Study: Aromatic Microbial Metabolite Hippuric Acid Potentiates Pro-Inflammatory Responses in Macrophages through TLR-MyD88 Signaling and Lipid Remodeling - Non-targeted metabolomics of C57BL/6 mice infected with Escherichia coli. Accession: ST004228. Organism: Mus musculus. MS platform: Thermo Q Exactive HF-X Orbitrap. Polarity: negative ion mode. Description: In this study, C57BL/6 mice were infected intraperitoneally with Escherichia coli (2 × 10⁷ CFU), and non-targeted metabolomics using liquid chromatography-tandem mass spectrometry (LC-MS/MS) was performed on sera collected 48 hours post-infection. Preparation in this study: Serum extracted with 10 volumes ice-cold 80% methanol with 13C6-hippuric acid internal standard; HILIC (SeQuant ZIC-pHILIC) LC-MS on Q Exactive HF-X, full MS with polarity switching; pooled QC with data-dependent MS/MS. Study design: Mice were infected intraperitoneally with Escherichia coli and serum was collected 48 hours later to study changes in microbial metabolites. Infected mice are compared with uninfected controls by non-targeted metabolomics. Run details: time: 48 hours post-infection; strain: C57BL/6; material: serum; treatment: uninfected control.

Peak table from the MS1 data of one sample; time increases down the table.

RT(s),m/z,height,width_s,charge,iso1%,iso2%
159,697.4348,2.5e5,15,-,-,-
159,568.3266,2.3e5,15,-,-,-
160,78.9590,2.1e6,12,-,-,-
160,606.3429,1.9e6,55,1,37,-
160,478.2940,1.3e6,28,-,-,-
160,163.1127,1.1e6,73,-,-,-
160,490.2942,1.1e6,27,-,-,-
160,619.2897,9.4e5,27,-,-,-
160,435.2437,7.5e5,15,-,-,-
160,197.1546,7.0e5,32,-,-,-
160,156.0666,6.3e5,16,-,-,-
160,257.2399,6.1e5,29,-,-,-
160,125.0008,5.6e5,36,-,-,-
160,423.2519,5.4e5,27,-,-,-
160,469.2528,5.3e5,31,-,-,-
160,130.9441,5.3e5,10,-,-,-
160,322.0472,5.1e5,35,-,-,-
160,92.0216,4.0e5,21,-,-,-
160,377.1970,3.6e5,23,-,-,-
160,130.0589,3.6e5,29,-,-,-
160,603.3142,3.5e5,20,-,-,-
160,159.1025,3.2e5,19,-,-,-
160,117.0709,3.2e5,19,-,-,-
160,116.0433,2.4e5,15,-,-,-
160,211.1340,2.3e5,13,-,-,-
161,461.2683,2.5e6,45,1,24,-
161,492.3099,1.5e6,44,1,33,-
161,377.2698,1.3e6,20,1,33,-
161,131.0712,1.1e6,25,-,-,-
161,135.0450,9.3e5,15,-,-,-
161,507.2517,8.4e5,28,-,-,-
161,206.0822,8.4e5,34,-,-,-
161,213.0152,6.3e5,48,-,-,-
161,165.0556,5.3e5,26,-,-,-
161,74.0248,4.7e5,11,-,-,-
161,550.3157,4.5e5,35,-,-,-
161,68.9957,3.9e5,17,-,-,-
161,204.0666,3.9e5,9,-,-,-
161,528.2944,3.5e5,27,-,-,-
161,389.2699,3.5e5,29,-,-,-
161,297.1529,3.3e5,25,-,-,-
161,596.3578,3.2e5,31,-,-,-
161,335.2229,3.2e5,6,-,-,-
161,222.0264,2.8e5,26,-,-,-
162,237.1245,4.7e6,18,1,12,-
162,457.2363,4.5e6,41,1,24,-
162,101.0607,3.8e6,67,-,-,-
162,500.2786,3.4e6,37,1,34,-
162,391.2856,3.3e6,21,1,26,-
162,542.3256,1.7e6,32,1,42,-
162,452.2785,1.6e6,29,1,28,-
162,483.2519,1.5e6,36,-,-,-
162,570.3419,1.4e6,38,1,33,-
162,514.2845,1.2e6,20,-,-,-
162,407.2205,9.8e5,26,-,-,-
162,145.0503,7.8e5,9,-,-,-
162,151.0399,7.1e5,26,-,-,-
162,492.2498,5.9e5,28,-,-,-
162,540.3311,5.6e5,28,-,-,-
162,594.3419,5.4e5,34,-,-,-
162,139.0828,5.2e5,31,-,-,-
162,365.2333,5.2e5,20,-,-,-
162,542.3111,4.7e5,18,-,-,-
162,455.2205,4.5e5,28,-,-,-
162,415.1974,4.5e5,10,-,-,-
162,578.3105,4.4e5,23,-,-,-
162,544.3416,4.1e5,26,-,-,-
162,139.0845,4.0e5,31,-,-,-
162,311.2229,3.6e5,19,-,-,-
162,116.9284,3.3e5,9,-,-,-
162,249.1497,3.0e5,8,-,-,-
162,137.0008,2.7e5,20,-,-,-
162,421.2364,2.6e5,19,-,-,-
162,91.0553,2.4e5,7,-,-,-
163,464.2783,4.4e6,45,1,24,-
163,481.2363,3.0e6,37,1,30,-
163,468.2494,3.0e6,21,-,-,-
163,78.9590,2.9e6,15,-,-,-
163,125.0545,2.8e6,6,-,-,-
163,476.2785,2.7e6,35,1,26,-
163,405.2647,2.7e6,21,1,22,-
163,488.2785,2.6e6,40,1,25,-
163,520.3412,2.0e6,34,1,28,-
163,257.1759,1.8e6,7,-,-,-
163,629.3299,1.7e6,45,-,-,-
163,129.0920,1.6e6,153,-,-,-
163,152.9957,1.5e6,13,-,-,-
163,554.3105,1.3e6,27,1,30,-
163,525.2820,1.2e6,17,-,-,-
163,480.3097,1.2e6,32,1,38,-
163,566.3256,1.1e6,35,1,34,-
163,158.0821,1.0e6,20,-,-,-
163,223.1704,8.9e5,29,-,-,-
163,154.0872,8.7e5,21,-,-,-
163,419.2571,8.3e5,34,-,-,-
163,146.9083,6.7e5,7,-,-,-
163,464.2867,6.5e5,34,-,-,-
163,512.2785,6.2e5,12,-,-,-
163,127.0495,5.9e5,4,-,-,-
163,564.3311,5.0e5,17,-,-,-
163,127.0400,4.8e5,10,-,-,-
163,568.3626,4.7e5,22,-,-,-
163,281.1759,4.2e5,9,-,-,-
163,451.2468,4.1e5,45,-,-,-
163,171.0663,3.9e5,16,-,-,-
163,285.2071,3.8e5,23,-,-,-
163,504.3098,3.8e5,18,-,-,-
163,293.1759,3.7e5,18,-,-,-
163,102.3102,3.5e5,30,-,-,-
163,620.2929,3.5e5,20,-,-,-
163,200.1736,3.4e5,27,-,-,-
163,145.0830,3.2e5,39,-,-,-
163,542.3465,3.0e5,13,-,-,-
163,491.2977,3.0e5,20,-,-,-
163,145.0846,2.5e5,31,-,-,-
163,497.2846,2.4e5,13,-,-,-
164,134.0610,3.7e6,4,-,-,-
164,177.0226,2.8e6,4,-,-,-
164,201.1132,2.4e6,4,-,-,-
164,337.0389,2.1e6,4,-,-,-
164,128.0841,2.1e6,6,-,-,-
164,255.1602,1.8e6,6,-,-,-
164,171.0563,1.8e6,6,-,-,-
164,156.0454,1.8e6,3,-,-,-
164,679.4048,1.4e6,4,-,-,-
164,127.0763,1.4e6,6,-,-,-
164,303.1272,1.2e6,4,-,-,-
164,147.0661,1.2e6,7,-,-,-
164,227.9972,1.1e6,10,-,-,-
164,143.0348,1.0e6,3,-,-,-
164,309.1707,9.2e5,7,-,-,-
164,321.1358,7.8e5,4,-,-,-
164,215.0925,7.6e5,8,-,-,-
164,101.8212,6.9e5,4,-,-,-
164,203.0020,6.6e5,3,-,-,-
164,269.1759,6.5e5,18,-,-,-
164,425.2313,6.3e5,8,-,-,-
164,285.1708,6.2e5,3,-,-,-
164,267.1603,6.1e5,8,-,-,-
164,265.1809,5.6e5,4,-,-,-
164,148.0403,5.0e5,10,-,-,-
164,273.0915,4.9e5,4,-,-,-
164,142.0998,4.9e5,3,-,-,-
164,185.0818,4.0e5,26,-,-,-
164,177.0920,3.7e5,23,-,-,-
164,172.1423,3.4e5,25,-,-,-
164,102.3111,3.2e5,28,-,-,-
164,265.1444,2.9e5,7,-,-,-
164,151.0165,2.9e5,26,-,-,-
164,479.2976,2.8e5,31,-,-,-
164,395.2204,2.7e5,19,-,-,-
164,502.2945,2.4e5,35,-,-,-
166,309.1014,4.6e6,4,-,-,-
166,267.1238,3.5e6,7,-,-,-
166,167.0712,3.5e6,4,-,-,-
166,85.0295,3.3e6,4,-,-,-
166,477.7389,3.3e6,4,2,55,-
166,277.1115,2.6e6,7,-,-,-
166,264.1370,2.0e6,4,-,-,-
166,345.1379,1.9e6,4,1,22,-
166,243.1602,1.9e6,4,-,-,-
166,174.0559,1.5e6,3,-,-,-
166,253.1444,1.3e6,6,-,-,-
166,113.0243,8.7e5,4,-,-,-
166,291.1245,8.3e5,17,2,59,-
166,141.0920,7.6e5,15,-,-,-
166,287.1866,7.5e5,4,-,-,-
166,223.1338,7.2e5,7,-,-,-
166,381.2281,4.8e5,7,-,-,-
166,166.0510,4.4e5,12,-,-,-
166,229.1445,4.2e5,18,-,-,-
166,515.2879,3.8e5,16,-,-,-
166,209.1547,3.0e5,20,-,-,-
166,241.1446,2.9e5,7,-,-,-
167,142.0508,2.4e6,4,-,-,-
167,116.0504,2.1e6,4,-,-,-
167,241.0926,2.0e6,4,-,-,-
167,229.1192,9.3e5,6,-,-,-
167,279.9955,7.7e5,7,-,-,-
167,276.1655,4.1e5,6,-,-,-
167,498.2629,3.8e5,44,-,-,-
167,220.1029,2.8e5,6,-,-,-
168,213.0022,4.0e6,8,-,-,-
168,321.1471,3.5e6,6,-,-,-
168,241.0830,2.8e6,6,-,-,-
168,454.0929,2.8e6,6,-,-,-
168,175.0724,2.2e6,4,-,-,-
168,79.9573,2.0e6,3,-,-,-
168,212.9994,1.9e6,8,-,-,-
168,175.0752,1.5e6,6,-,-,-
168,351.1577,1.3e6,6,-,-,-
168,241.1808,1.2e6,7,-,-,-
168,271.1917,7.3e5,13,-,-,-
168,353.0338,4.2e5,9,-,-,-
168,133.0581,3.7e5,12,-,-,-
168,732.3395,2.7e5,10,-,-,-
169,215.0014,2.1e6,9,1,9,-
169,214.0844,1.6e6,8,2,21,-
169,528.2790,1.1e6,10,1,28,-
169,707.3356,1.0e6,9,1,49,-
